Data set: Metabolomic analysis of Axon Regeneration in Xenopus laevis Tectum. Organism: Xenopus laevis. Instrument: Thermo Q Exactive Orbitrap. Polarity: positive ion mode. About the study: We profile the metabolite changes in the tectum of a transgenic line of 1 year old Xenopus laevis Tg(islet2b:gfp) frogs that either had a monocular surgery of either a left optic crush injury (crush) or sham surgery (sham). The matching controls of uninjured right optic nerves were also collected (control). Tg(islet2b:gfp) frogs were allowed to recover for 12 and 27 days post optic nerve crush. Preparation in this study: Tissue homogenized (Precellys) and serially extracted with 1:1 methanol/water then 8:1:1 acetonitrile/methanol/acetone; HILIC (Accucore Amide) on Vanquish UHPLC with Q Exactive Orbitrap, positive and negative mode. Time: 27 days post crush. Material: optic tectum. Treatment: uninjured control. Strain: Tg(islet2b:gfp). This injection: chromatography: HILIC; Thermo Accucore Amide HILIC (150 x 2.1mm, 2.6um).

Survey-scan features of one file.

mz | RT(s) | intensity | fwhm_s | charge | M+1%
576.4088 | 776 | 5.5e5 | 4 | 1 | 38
349.1821 | 776 | 5.5e5 | 4 | 1 | 13
493.3120 | 776 | 5.3e5 | 4 | 1 | 22
182.1899 | 776 | 5.2e5 | 4 | 1 | 12
254.2834 | 776 | 5.2e5 | 4 | 1 | 20
81.0452 | 776 | 5.1e5 | 4 | - | -
314.3042 | 776 | 5.0e5 | 4 | 1 | 19
106.0458 | 776 | 5.0e5 | 4 | - | -
215.1248 | 776 | 5.0e5 | 4 | - | -
597.3381 | 776 | 5.0e5 | 4 | 1 | 28
158.1535 | 776 | 4.9e5 | 4 | - | -
74.0718 | 776 | 4.8e5 | 4 | - | -
302.2832 | 776 | 4.7e5 | 4 | 1 | 34
228.2679 | 776 | 4.7e5 | 4 | - | -
330.3144 | 776 | 4.6e5 | 4 | 1 | 28
226.9508 | 776 | 4.6e5 | 4 | - | -
123.0790 | 776 | 4.4e5 | 4 | - | -
114.1277 | 776 | 4.2e5 | 4 | - | -
296.2422 | 776 | 4.1e5 | 4 | 1 | 17
336.2732 | 776 | 4.1e5 | 4 | 1 | 22
365.1560 | 776 | 4.0e5 | 4 | - | -
553.3121 | 776 | 3.9e5 | 4 | - | -
348.3249 | 776 | 3.8e5 | 4 | 1 | 30
344.2268 | 776 | 3.7e5 | 4 | - | -
240.1797 | 776 | 3.7e5 | 4 | - | -
87.0920 | 776 | 3.7e5 | 6 | - | -
641.3643 | 776 | 3.5e5 | 4 | 1 | 41
342.3355 | 776 | 3.5e5 | 4 | - | -
268.2110 | 776 | 3.5e5 | 4 | - | -
141.1382 | 776 | 3.4e5 | 4 | - | -
222.1693 | 776 | 3.4e5 | 4 | - | -
193.1330 | 776 | 3.4e5 | 4 | 1 | 16
321.1299 | 776 | 3.4e5 | 4 | 1 | 21
488.3565 | 776 | 3.4e5 | 4 | 1 | 29
449.2858 | 776 | 3.3e5 | 5 | 1 | 20
142.1587 | 776 | 3.2e5 | 5 | - | -
393.2082 | 776 | 3.2e5 | 4 | 1 | 21
272.2939 | 776 | 3.2e5 | 5 | - | -
664.4608 | 776 | 3.2e5 | 5 | 1 | 49
685.3904 | 776 | 3.2e5 | 5 | 1 | 33
81.9882 | 776 | 3.2e5 | 5 | - | -
537.3381 | 776 | 3.1e5 | 4 | 1 | 42
581.3640 | 776 | 3.1e5 | 5 | 1 | 35
146.9799 | 776 | 3.0e5 | 4 | - | -
326.3771 | 776 | 2.9e5 | 5 | - | -
708.4871 | 776 | 2.9e5 | 4 | 1 | 39
388.2528 | 776 | 2.8e5 | 4 | - | -
172.1691 | 776 | 2.8e5 | 5 | - | -
144.1379 | 776 | 2.8e5 | 4 | - | -
183.1487 | 776 | 2.7e5 | 5 | - | -
625.3905 | 776 | 2.7e5 | 5 | 1 | 37
116.1433 | 776 | 2.7e5 | 6 | - | -
212.1486 | 776 | 2.7e5 | 4 | - | -
294.2783 | 776 | 2.7e5 | 5 | - | -
371.0911 | 776 | 2.6e5 | 4 | - | -
251.1845 | 776 | 2.6e5 | 4 | - | -
121.0161 | 776 | 2.5e5 | 5 | - | -
250.2005 | 776 | 2.5e5 | 4 | - | -
228.2315 | 776 | 2.5e5 | 4 | - | -
108.0808 | 776 | 2.5e5 | 4 | - | -
453.2081 | 776 | 2.5e5 | 4 | - | -
233.2005 | 776 | 2.5e5 | 4 | - | -
136.1117 | 776 | 2.5e5 | 4 | - | -
200.2003 | 776 | 2.4e5 | 4 | - | -
90.0917 | 776 | 2.4e5 | 5 | - | -
374.3404 | 776 | 2.4e5 | 4 | - | -
270.3146 | 776 | 2.4e5 | 5 | - | -
165.1382 | 776 | 2.4e5 | 5 | - | -
101.1075 | 776 | 2.4e5 | 6 | - | -
169.1695 | 776 | 2.3e5 | 4 | - | -
202.1795 | 776 | 2.3e5 | 4 | - | -
409.1820 | 776 | 2.3e5 | 4 | - | -
242.2834 | 776 | 2.2e5 | 6 | - | -
85.0764 | 776 | 2.2e5 | 7 | - | -
94.0654 | 776 | 2.1e5 | 5 | - | -
214.2159 | 776 | 2.1e5 | 4 | - | -
186.1848 | 776 | 2.1e5 | 5 | - | -
128.1432 | 776 | 2.1e5 | 5 | - | -
155.1538 | 776 | 2.1e5 | 5 | - | -
181.1330 | 776 | 2.1e5 | 5 | - | -
437.2342 | 776 | 2.0e5 | 5 | - | -
74.0980 | 776 | 2.0e5 | 7 | - | -
310.2730 | 776 | 2.0e5 | 5 | - | -
669.4162 | 776 | 2.0e5 | 6 | - | -
285.3271 | 776 | 2.0e5 | 6 | - | -
729.4160 | 776 | 2.0e5 | 6 | - | -
122.0963 | 776 | 2.0e5 | 4 | - | -
127.1228 | 776 | 2.0e5 | 5 | - | -
432.2789 | 776 | 1.9e5 | 4 | - | -
106.0864 | 776 | 1.9e5 | 4 | - | -
509.2860 | 776 | 1.9e5 | 4 | - | -
277.1040 | 776 | 1.9e5 | 5 | - | -
425.2859 | 776 | 1.9e5 | 5 | - | -
444.3304 | 776 | 1.9e5 | 4 | 1 | 35
368.4239 | 776 | 1.8e5 | 4 | - | -
226.0114 | 776 | 1.8e5 | 5 | - | -
171.1487 | 776 | 1.8e5 | 6 | - | -
118.0862 | 776 | 1.8e5 | 4 | - | -
242.9246 | 776 | 1.8e5 | 6 | - | -
242.2470 | 776 | 1.8e5 | 4 | - | -
268.2626 | 776 | 1.7e5 | 6 | - | -
387.0858 | 776 | 1.7e5 | 6 | - | -
120.0807 | 776 | 1.7e5 | 5 | - | -
294.9380 | 776 | 1.7e5 | 6 | - | -
169.1331 | 776 | 1.6e5 | 5 | - | -
476.3049 | 776 | 1.6e5 | 5 | - | -
328.2317 | 776 | 1.6e5 | 5 | - | -
150.1273 | 776 | 1.6e5 | 5 | - | -
497.2346 | 776 | 1.5e5 | 5 | - | -
301.2841 | 776 | 1.5e5 | 7 | - | -
328.3198 | 776 | 1.5e5 | 6 | - | -
316.3201 | 776 | 1.5e5 | 6 | - | -
91.0544 | 776 | 1.4e5 | 6 | - | -
199.0005 | 776 | 1.4e5 | 5 | - | -
312.3615 | 776 | 1.4e5 | 6 | - | -
405.2598 | 776 | 1.4e5 | 7 | - | -
713.4420 | 776 | 1.4e5 | 6 | - | -
140.1430 | 776 | 1.4e5 | 6 | - | -
631.2994 | 776 | 1.4e5 | 6 | - | -
472.3618 | 776 | 1.3e5 | 5 | - | -
115.1229 | 776 | 1.3e5 | 4 | - | -
195.1222 | 776 | 1.3e5 | 5 | - | -
102.0915 | 782 | 1.2e6 | 5 | - | -
86.0968 | 782 | 8.4e5 | 4 | - | -
83.0608 | 782 | 4.8e5 | 4 | - | -
146.1171 | 787 | 1.4e6 | 4 | 1 | 6
324.1500 | 787 | 1.3e6 | 3 | 1 | 26
83.0608 | 787 | 1.2e6 | 5 | 1 | 5
296.2938 | 787 | 1.2e6 | 4 | 1 | 19
353.1441 | 787 | 1.2e6 | 4 | 1 | 24
102.1279 | 787 | 1.2e6 | 4 | 1 | 8
144.9817 | 787 | 1.1e6 | 4 | 1 | 5
153.1382 | 787 | 1.1e6 | 4 | 1 | 7
263.0880 | 787 | 1.1e6 | 4 | 1 | 3
360.3611 | 787 | 1.1e6 | 4 | 1 | 26
79.9901 | 787 | 9.8e5 | 5 | - | -
217.1040 | 787 | 8.8e5 | 4 | 1 | 9
313.1974 | 787 | 7.4e5 | 4 | 1 | 18
118.1226 | 787 | 7.2e5 | 4 | - | -
203.1748 | 787 | 7.1e5 | 4 | 1 | 9
196.2054 | 787 | 6.7e5 | 4 | - | -
261.1300 | 787 | 6.7e5 | 4 | 1 | 9
312.2886 | 787 | 6.3e5 | 4 | 1 | 20
305.1560 | 787 | 6.2e5 | 4 | 1 | 9
346.3092 | 787 | 5.9e5 | 4 | 1 | 24
277.1131 | 787 | 5.8e5 | 4 | 1 | 15
130.1588 | 787 | 5.7e5 | 4 | 1 | 12
337.1452 | 787 | 5.1e5 | 4 | 1 | 22
132.1016 | 787 | 5.0e5 | 4 | - | -
280.2989 | 787 | 4.9e5 | 4 | 1 | 13
270.2782 | 787 | 4.7e5 | 4 | 1 | 20
318.2781 | 787 | 4.6e5 | 4 | 1 | 17
139.1226 | 787 | 4.5e5 | 4 | - | -
318.2911 | 787 | 4.3e5 | 4 | 1 | 17
125.1071 | 787 | 4.1e5 | 4 | - | -
116.1069 | 787 | 4.1e5 | 4 | - | -
215.1247 | 787 | 4.0e5 | 4 | 1 | 12
111.0917 | 787 | 3.9e5 | 4 | - | -
331.2079 | 787 | 3.9e5 | 4 | - | -
255.1558 | 787 | 3.8e5 | 4 | 1 | 16
182.1898 | 787 | 3.8e5 | 4 | 1 | 15
576.4086 | 787 | 3.8e5 | 4 | 1 | 31
302.2832 | 787 | 3.7e5 | 4 | 1 | 15
620.4348 | 787 | 3.6e5 | 4 | 1 | 35
349.1821 | 787 | 3.5e5 | 4 | - | -
296.2421 | 787 | 3.4e5 | 3 | 1 | 12
532.3825 | 787 | 3.4e5 | 4 | 1 | 28
240.1797 | 787 | 3.4e5 | 4 | 1 | 10
158.1535 | 787 | 3.4e5 | 4 | - | -
308.2420 | 787 | 3.4e5 | 4 | 1 | 16
193.1330 | 787 | 3.3e5 | 4 | - | -
330.3143 | 787 | 3.3e5 | 4 | 1 | 26
314.3042 | 787 | 3.2e5 | 4 | 1 | 24
100.1123 | 787 | 3.2e5 | 4 | - | -
553.3118 | 787 | 3.2e5 | 4 | 1 | 25
493.3119 | 787 | 3.1e5 | 4 | 1 | 32
254.2833 | 787 | 3.1e5 | 4 | 1 | 17
597.3378 | 787 | 3.0e5 | 4 | 1 | 42
228.2679 | 787 | 2.9e5 | 4 | - | -
119.1178 | 787 | 2.9e5 | 4 | - | -
103.0948 | 787 | 2.8e5 | 4 | - | -
641.3641 | 787 | 2.8e5 | 4 | 1 | 35
336.2731 | 787 | 2.7e5 | 3 | - | -
251.1845 | 787 | 2.7e5 | 4 | - | -
344.2267 | 787 | 2.6e5 | 4 | - | -
371.0909 | 787 | 2.5e5 | 4 | 1 | 13
321.1298 | 787 | 2.5e5 | 4 | 1 | 32
365.1560 | 787 | 2.5e5 | 4 | - | -
114.1277 | 787 | 2.5e5 | 4 | - | -
226.9507 | 787 | 2.5e5 | 4 | - | -
183.1487 | 787 | 2.5e5 | 5 | - | -
409.1819 | 787 | 2.5e5 | 4 | - | -
664.4606 | 787 | 2.4e5 | 4 | 1 | 55
87.1001 | 787 | 2.4e5 | 4 | - | -
348.3249 | 787 | 2.3e5 | 4 | 1 | 24
294.2782 | 787 | 2.3e5 | 4 | - | -
172.1690 | 787 | 2.3e5 | 4 | - | -
222.1693 | 787 | 2.3e5 | 4 | - | -
326.3770 | 787 | 2.2e5 | 4 | 1 | 18
488.3562 | 787 | 2.2e5 | 4 | 1 | 35
